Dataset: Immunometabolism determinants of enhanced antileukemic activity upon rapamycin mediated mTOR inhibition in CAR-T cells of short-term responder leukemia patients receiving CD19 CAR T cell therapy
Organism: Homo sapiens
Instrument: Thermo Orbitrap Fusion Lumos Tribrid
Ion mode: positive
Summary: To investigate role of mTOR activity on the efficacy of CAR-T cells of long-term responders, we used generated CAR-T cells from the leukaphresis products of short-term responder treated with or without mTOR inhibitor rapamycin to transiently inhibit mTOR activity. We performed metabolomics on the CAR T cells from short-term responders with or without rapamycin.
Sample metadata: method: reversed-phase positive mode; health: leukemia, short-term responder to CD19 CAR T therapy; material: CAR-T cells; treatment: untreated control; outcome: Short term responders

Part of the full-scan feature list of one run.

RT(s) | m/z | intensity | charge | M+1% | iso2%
205 | 125.9862 | 9.2e5 | - | - | -
206 | 118.9426 | 5.9e5 | - | - | -
208 | 118.0862 | 1.5e6 | - | - | -
209 | 137.9869 | 5.6e5 | - | - | -
209 | 102.9702 | 3.1e5 | - | - | -
210 | 118.9426 | 6.8e5 | - | - | -
212 | 116.9662 | 1.4e6 | - | - | -
212 | 137.1325 | 6.6e5 | - | - | -
212 | 128.0192 | 6.2e5 | - | - | -
216 | 143.9590 | 3.1e5 | - | - | -
217 | 116.9662 | 1.5e6 | - | - | -
217 | 125.9862 | 8.2e5 | - | - | -
217 | 128.0192 | 5.9e5 | - | - | -
217 | 137.1325 | 5.9e5 | - | - | -
218 | 116.9662 | 1.5e6 | - | - | -
219 | 110.0087 | 4.2e5 | - | - | -
220 | 118.9426 | 6.8e5 | - | - | -
220 | 102.9702 | 3.4e5 | - | - | -
220 | 125.9862 | 8.9e5 | - | - | -
222 | 118.9426 | 7.2e5 | - | - | -
222 | 140.9821 | 3.9e5 | - | - | -
222 | 137.1325 | 6.0e5 | - | - | -
223 | 148.9768 | 2.9e5 | - | - | -
224 | 102.9702 | 3.0e5 | - | - | -
225 | 116.9662 | 1.5e6 | - | - | -
225 | 118.9426 | 7.9e5 | - | - | -
225 | 137.9869 | 5.2e5 | - | - | -
226 | 137.1325 | 6.3e5 | - | - | -
227 | 110.0087 | 3.8e5 | - | - | -
229 | 125.9862 | 9.4e5 | - | - | -
229 | 137.1325 | 6.5e5 | - | - | -
230 | 102.9703 | 3.8e5 | - | - | -
231 | 137.9869 | 5.0e5 | - | - | -
231 | 107.9504 | 3.2e5 | - | - | -
232 | 128.0192 | 5.9e5 | - | - | -
232 | 135.9454 | 1.3e6 | - | - | -
234 | 113.9637 | 1.9e6 | - | - | -
234 | 125.9862 | 8.7e5 | - | - | -
235 | 102.9702 | 3.6e5 | - | - | -
236 | 116.9662 | 1.6e6 | - | - | -
236 | 140.9821 | 4.0e5 | - | - | -
237 | 118.9426 | 9.1e5 | - | - | -
237 | 137.1325 | 6.6e5 | - | - | -
237 | 125.9862 | 8.4e5 | 1 | 5 | -
238 | 130.9664 | 6.7e5 | - | - | -
239 | 135.9454 | 1.4e6 | - | - | -
239 | 125.9862 | 8.9e5 | - | - | -
239 | 137.9868 | 4.8e5 | - | - | -
239 | 139.0754 | 3.0e5 | - | - | -
240 | 107.9504 | 3.2e5 | - | - | -
242 | 102.9702 | 4.0e5 | - | - | -
244 | 113.0597 | 3.8e5 | - | - | -
244 | 118.9426 | 8.8e5 | - | - | -
245 | 102.9702 | 4.2e5 | - | - | -
246 | 107.9504 | 3.2e5 | - | - | -
247 | 128.0192 | 6.0e5 | - | - | -
248 | 125.9862 | 1.0e6 | - | - | -
248 | 137.9869 | 4.9e5 | - | - | -
249 | 137.1325 | 6.3e5 | - | - | -
250 | 110.0087 | 4.1e5 | - | - | -
251 | 118.9426 | 1.1e6 | - | - | -
251 | 128.0192 | 6.0e5 | - | - | -
252 | 113.9637 | 1.7e6 | - | - | -
252 | 102.9702 | 4.6e5 | - | - | -
252 | 130.0079 | 3.1e5 | - | - | -
252 | 128.9507 | 9.1e5 | - | - | -
252 | 143.9590 | 3.1e5 | - | - | -
253 | 137.1325 | 6.7e5 | - | - | -
253 | 128.0192 | 5.6e5 | - | - | -
253 | 136.9532 | 3.0e5 | - | - | -
256 | 113.9637 | 1.7e6 | - | - | -
257 | 113.9639 | 1.6e6 | - | - | -
257 | 118.0862 | 1.5e6 | - | - | -
257 | 125.9862 | 9.1e5 | - | - | -
257 | 102.9702 | 4.7e5 | - | - | -
257 | 123.0804 | 4.7e5 | - | - | -
258 | 116.9662 | 2.0e6 | - | - | -
258 | 107.9504 | 4.2e5 | - | - | -
258 | 139.9633 | 3.2e5 | - | - | -
260 | 110.0087 | 3.8e5 | - | - | -
261 | 163.9403 | 1.5e6 | 1 | 3 | -
261 | 137.1325 | 7.0e5 | - | - | -
261 | 140.9821 | 3.9e5 | - | - | -
261 | 102.9702 | 4.6e5 | - | - | -
261 | 143.9968 | 3.1e5 | - | - | -
264 | 128.0192 | 5.4e5 | - | - | -
264 | 102.9702 | 4.7e5 | - | - | -
265 | 125.9862 | 8.6e5 | - | - | -
265 | 107.9504 | 4.3e5 | - | - | -
267 | 137.1325 | 7.1e5 | - | - | -
267 | 128.0192 | 5.5e5 | - | - | -
268 | 163.9403 | 1.7e6 | - | - | -
268 | 128.9507 | 8.0e5 | - | - | -
269 | 102.9703 | 5.1e5 | - | - | -
271 | 137.1325 | 7.1e5 | - | - | -
271 | 113.9637 | 1.6e6 | - | - | -
271 | 128.0192 | 5.4e5 | - | - | -
271 | 123.0804 | 4.7e5 | - | - | -
271 | 110.0087 | 3.5e5 | - | - | -
272 | 139.9633 | 3.0e5 | - | - | -
